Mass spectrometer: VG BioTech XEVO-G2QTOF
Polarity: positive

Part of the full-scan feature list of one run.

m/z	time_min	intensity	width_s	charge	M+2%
104.107	0.98	6.1e2	4	-	-
129.018	0.98	4.8e2	4	-	-
613.170	0.98	4.3e2	2	-	-
131.032	0.98	3.6e2	1	-	-
473.161	0.98	5.5e2	2	-	-
325.077	0.98	4.9e2	1	-	-
554.173	0.98	4.1e2	1	-	-
372.117	0.98	3.5e2	1	-	-
438.048	0.98	3.1e2	1	-	-
128.054	0.98	6.1e2	2	-	-
576.142	0.98	4.6e2	1	-	-
370.174	0.98	4.6e2	1	-	-
129.059	0.98	2.8e2	2	-	-
671.083	0.98	2.7e2	1	1	-
250.018	0.98	6.6e2	1	-	-
127.039	0.98	3.6e2	2	-	-
265.111	0.98	4.4e2	1	-	-
913.054	0.98	4.3e2	0	-	-
124.040	0.98	4.1e2	1	-	-
382.080	0.98	3.7e2	2	-	-
276.004	0.98	3.3e2	2	-	-
584.131	0.98	4.2e2	1	-	-
265.115	0.98	3.4e2	1	-	-
576.130	0.99	3.4e2	1	-	-
174.077	0.99	3.0e2	3	-	-
134.044	0.99	2.9e2	1	-	-
438.059	0.99	5.6e2	1	-	-
169.036	0.99	4.8e2	3	-	-
323.074	0.99	3.7e2	3	-	-
337.090	0.99	3.9e2	2	1	-
328.125	0.99	3.0e2	1	-	-
235.022	0.99	5.5e2	1	-	-
118.034	0.99	4.1e2	2	-	-
477.010	0.99	4.4e2	1	-	-
664.118	0.99	4.4e2	2	1	-
303.139	1.00	2.8e2	1	-	-
591.106	1.00	2.8e2	1	-	-
503.152	1.00	5.6e2	2	-	-
131.034	1.00	2.9e2	1	-	-
397.065	1.00	3.0e2	1	-	-
244.090	1.00	2.9e2	0	-	-
146.064	1.01	5.2e2	3	-	-
313.130	1.01	4.9e2	1	-	-
244.097	1.01	3.4e2	1	-	-
745.135	1.01	3.0e2	1	-	-
132.049	1.01	2.9e2	1	-	-
555.136	1.01	4.2e2	1	-	-
235.026	1.01	3.6e2	1	-	-
236.020	1.01	6.1e2	3	-	-
175.023	1.02	2.9e2	1	-	-
133.061	1.02	3.9e2	5	-	-
302.137	1.02	3.8e2	3	-	-
372.114	1.02	3.8e2	1	-	-
233.066	1.02	3.1e2	1	-	-
503.145	1.02	5.5e2	4	-	-
189.036	1.02	4.0e2	2	-	-
241.157	1.02	3.2e2	1	-	-
133.049	1.02	2.9e2	1	-	-
141.019	1.03	3.2e2	2	-	-
233.056	1.03	3.0e2	1	-	-
230.990	1.03	4.4e2	4	-	-
189.039	1.06	2.8e2	1	-	-
381.079	1.06	5.2e2	3	-	-
233.060	1.07	3.0e2	2	-	-
396.059	1.07	5.4e2	1	-	-
503.148	1.07	3.4e2	1	-	-
162.021	1.07	3.4e2	2	-	-
332.134	1.08	2.9e2	1	-	-
157.014	1.08	3.8e2	1	-	-
358.104	1.08	3.4e2	1	-	-
230.988	1.08	3.2e2	1	-	-
358.095	1.09	3.7e2	1	-	-
311.129	1.09	6.7e2	1	-	-
233.059	1.09	3.8e2	3	-	-
160.059	1.09	2.8e2	1	-	-
263.086	1.10	5.8e2	1	-	-
133.058	1.12	2.9e2	2	-	-
129.018	1.12	3.1e2	1	-	-
147.080	1.12	2.8e2	1	-	-
196.045	1.13	4.6e2	4	-	-
310.093	1.13	3.8e2	1	-	-
212.062	1.14	3.7e2	2	-	-
162.022	1.14	3.4e2	2	-	-
169.036	1.14	4.5e2	2	-	-
133.062	1.14	3.5e2	1	-	-
157.011	1.14	2.8e2	0	-	-
162.025	1.14	3.1e2	1	-	-
212.058	1.15	4.7e2	1	-	-
263.011	1.15	3.0e2	1	-	-
310.091	1.15	3.9e2	1	-	-
160.060	1.15	2.9e2	2	-	-
233.061	1.16	4.3e2	1	-	-
212.062	1.16	5.2e2	1	-	-
189.041	1.17	3.8e2	2	-	-
141.018	1.17	2.9e2	3	-	-
177.040	1.17	3.7e2	2	-	-
310.086	1.17	4.5e2	1	-	-
133.059	1.17	3.2e2	2	-	-
175.029	1.17	2.9e2	1	-	-
158.961	1.18	3.6e2	2	-	-
147.078	1.19	4.5e2	1	-	-
189.040	1.19	4.8e2	1	-	-
310.091	1.20	3.5e2	3	-	-
157.013	1.20	4.2e2	2	-	-
196.047	1.21	4.6e2	1	-	-
189.041	1.21	3.2e2	3	-	-
263.018	1.22	4.0e2	1	-	-
212.058	1.22	6.4e2	2	-	-
175.024	1.22	6.4e2	3	-	-
177.040	1.22	5.4e2	2	-	-
230.996	1.22	3.3e2	1	-	-
358.100	1.22	3.0e2	1	-	-
169.037	1.23	4.0e2	1	-	-
131.034	1.23	5.8e2	5	-	-
263.089	1.23	5.4e2	1	-	-
196.049	1.23	4.3e2	1	-	-
230.991	1.23	2.8e2	2	-	-
212.060	1.24	6.4e2	1	-	-
157.012	1.24	5.3e2	2	-	-
141.018	1.24	4.3e2	3	-	-
233.062	1.24	2.9e2	4	-	-
177.039	1.25	4.8e2	1	-	-
175.021	1.25	3.9e2	1	-	-
263.018	1.25	2.8e2	2	-	-
263.087	1.25	4.4e2	2	-	-
310.089	1.26	4.0e2	1	-	-
175.025	1.26	4.5e2	2	-	-
196.046	1.27	3.1e2	3	-	-
162.022	1.27	3.4e2	4	-	-
147.077	1.27	4.1e2	1	-	-
309.102	1.28	4.3e2	1	-	-
309.095	1.28	6.3e2	5	-	-
186.956	1.28	2.8e2	1	-	-
196.043	1.30	3.7e2	1	-	-
358.102	1.31	3.6e2	1	-	-
158.962	1.31	5.2e2	5	-	-
310.090	1.32	4.0e2	1	-	-
329.136	1.32	5.3e2	1	-	-
147.076	1.32	3.1e2	2	-	-
263.088	1.34	4.7e2	4	-	-
158.961	1.35	5.9e2	4	-	-
130.048	1.35	3.2e2	1	-	-
196.048	1.35	3.9e2	3	-	-
396.995	1.37	3.0e2	1	-	-
158.962	1.38	5.9e2	3	-	-
358.098	1.39	3.1e2	1	-	-
118.033	1.39	5.0e2	2	-	-
212.059	1.39	2.7e2	1	-	-
147.079	1.40	2.8e2	0	-	-
179.054	1.40	2.8e2	1	-	-
186.956	1.40	3.0e2	1	-	-
348.070	1.40	3.0e2	1	-	-
150.061	1.41	3.1e2	1	-	-
263.086	1.42	3.6e2	3	-	-
358.103	1.43	3.2e2	1	-	-
162.026	1.44	3.9e2	1	-	-
358.098	1.44	3.0e2	2	-	-
196.048	1.45	6.9e2	6	-	-
177.041	1.45	3.3e2	1	-	-
263.089	1.46	4.8e2	1	-	-
251.074	1.46	4.0e2	1	-	-
196.066	1.46	6.3e2	1	-	-
130.051	1.46	5.4e2	1	-	-
196.044	1.47	4.3e2	2	-	-
358.100	1.47	3.2e2	1	-	-
133.033	1.48	4.8e2	3	-	-
147.077	1.48	3.1e2	3	-	-
150.059	1.48	6.1e2	2	-	-
186.957	1.49	3.2e2	1	-	-
263.087	1.49	2.8e2	1	-	-
130.053	1.50	2.9e2	1	-	-
150.058	1.50	6.6e2	1	-	-
196.067	1.50	3.6e2	2	-	-
186.957	1.51	3.0e2	3	-	-
358.102	1.51	3.5e2	0	-	-
340.084	1.51	3.3e2	1	-	-
251.068	1.51	4.7e2	2	-	-
175.118	1.52	5.5e2	1	1	-
196.061	1.52	3.3e2	1	-	-
113.963	1.52	2.8e2	1	-	-
196.065	1.53	3.3e2	2	-	-
340.077	1.53	2.8e2	1	-	-
291.066	1.54	2.9e2	2	-	-
251.070	1.55	4.5e2	1	-	-
130.968	1.55	3.1e2	0	-	-
196.048	1.56	5.6e2	3	-	-
251.066	1.56	3.6e2	1	-	-
340.082	1.57	3.2e2	3	-	-
186.957	1.58	3.7e2	1	-	-
162.024	1.58	6.1e2	1	-	-
130.049	1.59	3.9e2	1	-	-
196.060	1.59	4.1e2	1	-	-
330.120	1.59	3.6e2	1	-	-
310.102	1.60	3.1e2	1	-	-
310.083	1.60	3.1e2	1	-	-
159.966	1.60	2.9e2	1	-	-
233.057	1.61	3.2e2	1	-	-
130.052	1.62	4.3e2	1	-	-
186.955	1.64	3.8e2	2	-	-
130.050	1.65	3.4e2	1	-	-
